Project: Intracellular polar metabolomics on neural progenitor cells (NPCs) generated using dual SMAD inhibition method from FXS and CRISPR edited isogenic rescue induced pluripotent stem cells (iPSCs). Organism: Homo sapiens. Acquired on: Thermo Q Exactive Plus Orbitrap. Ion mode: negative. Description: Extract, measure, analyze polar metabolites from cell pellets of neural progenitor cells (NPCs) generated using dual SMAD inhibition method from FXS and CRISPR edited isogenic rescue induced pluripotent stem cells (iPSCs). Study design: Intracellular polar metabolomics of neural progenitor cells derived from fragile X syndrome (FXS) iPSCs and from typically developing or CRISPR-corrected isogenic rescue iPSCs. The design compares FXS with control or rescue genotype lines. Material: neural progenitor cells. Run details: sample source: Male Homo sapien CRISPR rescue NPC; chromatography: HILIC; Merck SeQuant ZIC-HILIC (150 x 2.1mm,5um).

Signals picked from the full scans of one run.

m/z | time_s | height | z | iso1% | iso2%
177.047 | 523 | 2.5e5 | - | - | -
146.054 | 523 | 2.4e5 | - | - | -
146.102 | 523 | 1.6e5 | - | - | -
252.100 | 523 | 1.3e5 | - | - | -
127.988 | 523 | 1.3e5 | - | - | -
84.044 | 523 | 1.2e5 | - | - | -
489.143 | 523 | 1.1e5 | - | - | -
229.073 | 523 | 7.5e4 | - | - | -
329.112 | 523 | 6.5e5 | 1 | 11 | -
80.964 | 525 | 5.6e5 | - | - | -
174.016 | 525 | 3.6e5 | - | - | -
249.055 | 525 | 3.2e5 | - | - | -
94.976 | 525 | 2.2e5 | - | - | -
187.024 | 525 | 2.1e5 | - | - | -
266.090 | 525 | 2.1e5 | - | - | -
94.992 | 525 | 1.6e5 | - | - | -
97.181 | 525 | 1.4e5 | - | - | -
137.023 | 525 | 1.3e5 | - | - | -
218.035 | 525 | 1.2e5 | - | - | -
140.034 | 525 | 1.2e5 | - | - | -
267.072 | 525 | 1.0e5 | - | - | -
371.071 | 525 | 1.0e5 | 1 | 9 | -
248.079 | 525 | 8.7e4 | - | - | -
267.100 | 525 | 7.8e4 | - | - | -
351.094 | 526 | 1.5e5 | 1 | 7 | -
99.044 | 526 | 1.3e5 | - | - | -
171.102 | 526 | 1.3e5 | - | - | -
226.048 | 526 | 1.1e5 | - | - | -
242.079 | 526 | 8.1e4 | - | - | -
278.047 | 527 | 1.2e5 | - | - | -
123.901 | 527 | 1.1e5 | - | - | -
95.013 | 527 | 1.1e5 | - | - | -
247.039 | 527 | 9.3e4 | - | - | -
115.000 | 527 | 9.2e4 | - | - | -
280.036 | 528 | 6.8e5 | 1 | 7 | -
152.011 | 529 | 8.0e5 | - | - | -
228.064 | 529 | 3.8e5 | 1 | 2 | -
98.973 | 529 | 1.4e5 | - | - | -
243.075 | 529 | 1.1e5 | - | - | -
427.125 | 529 | 1.0e5 | 1 | 11 | -
132.018 | 529 | 9.9e4 | - | - | -
292.030 | 529 | 9.8e4 | - | - | -
315.096 | 529 | 9.6e4 | - | - | -
343.091 | 529 | 9.1e4 | 1 | 10 | -
548.191 | 529 | 1.7e5 | - | - | -
132.024 | 530 | 3.1e5 | - | - | -
160.061 | 530 | 2.3e5 | - | - | -
173.967 | 530 | 2.1e5 | - | - | -
123.992 | 530 | 1.2e5 | - | - | -
132.044 | 530 | 9.2e4 | - | - | -
205.960 | 530 | 8.3e4 | - | - | -
335.129 | 530 | 7.9e4 | - | - | -
246.044 | 530 | 7.4e4 | - | - | -
89.042 | 532 | 3.5e5 | - | - | -
154.011 | 532 | 1.7e5 | - | - | -
174.112 | 532 | 1.6e5 | - | - | -
301.065 | 532 | 8.0e4 | - | - | -
80.964 | 533 | 5.8e5 | - | - | -
130.040 | 533 | 4.5e5 | - | - | -
300.049 | 533 | 3.9e5 | 1 | 13 | 3
186.040 | 533 | 2.7e5 | - | - | -
74.992 | 533 | 1.3e5 | - | - | -
165.018 | 533 | 1.2e5 | - | - | -
150.055 | 533 | 7.4e4 | - | - | -
287.050 | 533 | 1.3e5 | 1 | 8 | -
334.126 | 535 | 3.8e5 | - | - | -
162.040 | 535 | 3.2e5 | - | - | -
177.040 | 535 | 1.1e5 | - | - | -
172.970 | 535 | 1.0e5 | - | - | -
154.959 | 535 | 8.0e4 | - | - | -
180.033 | 535 | 7.4e4 | - | - | -
118.003 | 535 | 7.4e4 | - | - | -
173.008 | 536 | 3.6e5 | - | - | -
151.050 | 536 | 1.5e5 | - | - | -
217.083 | 536 | 1.5e5 | - | - | -
144.066 | 536 | 1.4e5 | - | - | -
272.054 | 536 | 1.2e5 | - | - | -
236.077 | 536 | 1.2e5 | - | - | -
138.019 | 536 | 1.0e5 | - | - | -
215.067 | 537 | 1.8e5 | - | - | -
161.008 | 537 | 1.5e5 | - | - | -
269.089 | 537 | 1.0e5 | - | - | -
96.976 | 539 | 6.3e5 | - | - | -
249.985 | 539 | 3.0e5 | - | - | -
103.998 | 539 | 9.2e4 | - | - | -
140.071 | 539 | 9.1e4 | - | - | -
144.029 | 539 | 7.9e4 | - | - | -
162.022 | 539 | 7.7e4 | - | - | -
308.099 | 539 | 5.8e5 | 1 | 15 | 2
363.984 | 539 | 2.2e5 | 1 | 11 | 8
233.078 | 539 | 1.9e5 | - | - | -
247.094 | 539 | 1.1e5 | - | - | -
236.023 | 539 | 7.7e4 | - | - | -
91.029 | 540 | 7.0e5 | - | - | -
136.051 | 540 | 5.1e5 | - | - | -
146.027 | 540 | 3.7e5 | - | - | -
204.051 | 540 | 3.3e5 | - | - | -
203.067 | 540 | 2.3e5 | - | - | -
177.077 | 540 | 2.3e5 | - | - | -
108.038 | 540 | 2.2e5 | - | - | -
152.046 | 540 | 1.7e5 | - | - | -
164.046 | 540 | 1.4e5 | - | - | -
166.061 | 540 | 1.3e5 | - | - | -
176.057 | 540 | 1.3e5 | - | - | -
120.019 | 540 | 1.2e5 | - | - | -
135.066 | 540 | 1.0e5 | - | - | -
199.073 | 540 | 1.0e5 | - | - | -
498.233 | 540 | 9.9e4 | 1 | 27 | -
204.089 | 540 | 9.2e4 | - | - | -
290.089 | 540 | 8.6e4 | - | - | -
151.062 | 540 | 8.3e4 | - | - | -
327.962 | 540 | 7.9e4 | - | - | -
164.082 | 540 | 7.3e4 | - | - | -
243.099 | 540 | 1.3e5 | - | - | -
346.056 | 540 | 7.4e4 | - | - | -
337.000 | 540 | 7.0e4 | - | - | -
362.032 | 540 | 7.0e4 | - | - | -
186.078 | 542 | 4.5e5 | - | - | -
157.013 | 542 | 3.5e5 | - | - | -
192.013 | 542 | 2.6e5 | - | - | -
146.035 | 542 | 2.2e5 | - | - | -
214.073 | 542 | 1.8e5 | - | - | -
206.012 | 542 | 1.7e5 | - | - | -
150.030 | 542 | 1.2e5 | - | - | -
158.071 | 542 | 1.1e5 | - | - | -
199.062 | 542 | 1.0e5 | - | - | -
248.983 | 542 | 1.0e5 | - | - | -
96.055 | 542 | 9.2e4 | - | - | -
381.044 | 542 | 8.9e4 | - | - | -
182.996 | 542 | 7.2e4 | - | - | -
259.023 | 542 | 4.7e5 | - | - | -
506.157 | 542 | 7.0e4 | 1 | 21 | -
130.040 | 543 | 6.3e5 | - | - | -
133.051 | 543 | 5.3e5 | - | - | -
159.067 | 543 | 5.3e5 | - | - | -
162.066 | 543 | 3.0e5 | - | - | -
172.062 | 543 | 2.7e5 | - | - | -
160.051 | 543 | 2.3e5 | - | - | -
133.040 | 543 | 2.2e5 | - | - | -
213.089 | 543 | 2.2e5 | - | - | -
119.024 | 543 | 2.1e5 | - | - | -
210.078 | 543 | 2.1e5 | - | - | -
116.024 | 543 | 2.0e5 | - | - | -
190.073 | 543 | 1.9e5 | - | - | -
201.078 | 543 | 1.8e5 | - | - | -
173.082 | 543 | 1.8e5 | - | - | -
196.062 | 543 | 1.7e5 | - | - | -
119.060 | 543 | 1.7e5 | - | - | -
260.023 | 543 | 1.6e5 | - | - | -
185.082 | 543 | 1.6e5 | - | - | -
183.067 | 543 | 1.6e5 | - | - | -
200.094 | 543 | 1.5e5 | - | - | -
211.073 | 543 | 1.5e5 | - | - | -
212.094 | 543 | 1.3e5 | - | - | -
156.056 | 543 | 1.3e5 | - | - | -
191.057 | 543 | 1.3e5 | - | - | -
133.059 | 543 | 1.2e5 | - | - | -
192.017 | 543 | 1.2e5 | - | - | -
162.078 | 543 | 1.2e5 | - | - | -
158.035 | 543 | 1.1e5 | - | - | -
230.104 | 543 | 1.1e5 | - | - | -
205.073 | 543 | 1.1e5 | - | - | -
203.093 | 543 | 1.1e5 | - | - | -
165.077 | 543 | 1.0e5 | - | - | -
212.032 | 543 | 9.6e4 | - | - | -
252.100 | 543 | 9.5e4 | - | - | -
487.101 | 543 | 2.7e5 | 1 | 17 | -
428.027 | 543 | 2.4e5 | 1 | 9 | -
251.004 | 543 | 1.2e5 | - | - | -
313.045 | 543 | 1.1e5 | - | - | -
303.536 | 543 | 8.1e4 | - | - | -
73.028 | 544 | 6.9e5 | - | - | -
148.032 | 544 | 5.2e5 | - | - | -
103.039 | 544 | 3.7e5 | - | - | -
106.980 | 544 | 1.3e5 | - | - | -
139.006 | 544 | 1.1e5 | - | - | -
135.011 | 544 | 8.7e4 | - | - | -
261.038 | 544 | 8.4e4 | - | - | -
323.029 | 545 | 2.3e5 | - | - | -
137.023 | 546 | 1.0e5 | - | - | -
120.995 | 546 | 7.7e4 | - | - | -
172.970 | 546 | 7.0e4 | - | - | -
401.973 | 546 | 7.9e4 | - | - | -
563.069 | 546 | 7.0e4 | - | - | -
280.104 | 547 | 4.8e5 | 1 | 12 | -
94.003 | 547 | 1.9e5 | - | - | -
100.984 | 547 | 1.0e5 | - | - | -
443.036 | 547 | 9.8e4 | - | - | -
494.047 | 547 | 8.8e4 | - | - | -
402.994 | 547 | 8.2e4 | - | - | -
377.013 | 547 | 8.1e4 | - | - | -
684.052 | 548 | 4.8e5 | 1 | 29 | 11
628.058 | 548 | 2.9e5 | 1 | 20 | -
345.023 | 548 | 2.2e5 | 1 | 10 | -
317.028 | 548 | 1.8e5 | - | - | -
493.026 | 548 | 7.3e4 | - | - | -
282.039 | 548 | 7.1e4 | - | - | -
248.957 | 549 | 2.9e5 | - | - | -
207.014 | 549 | 2.4e5 | - | - | -
189.003 | 549 | 2.0e5 | - | - | -
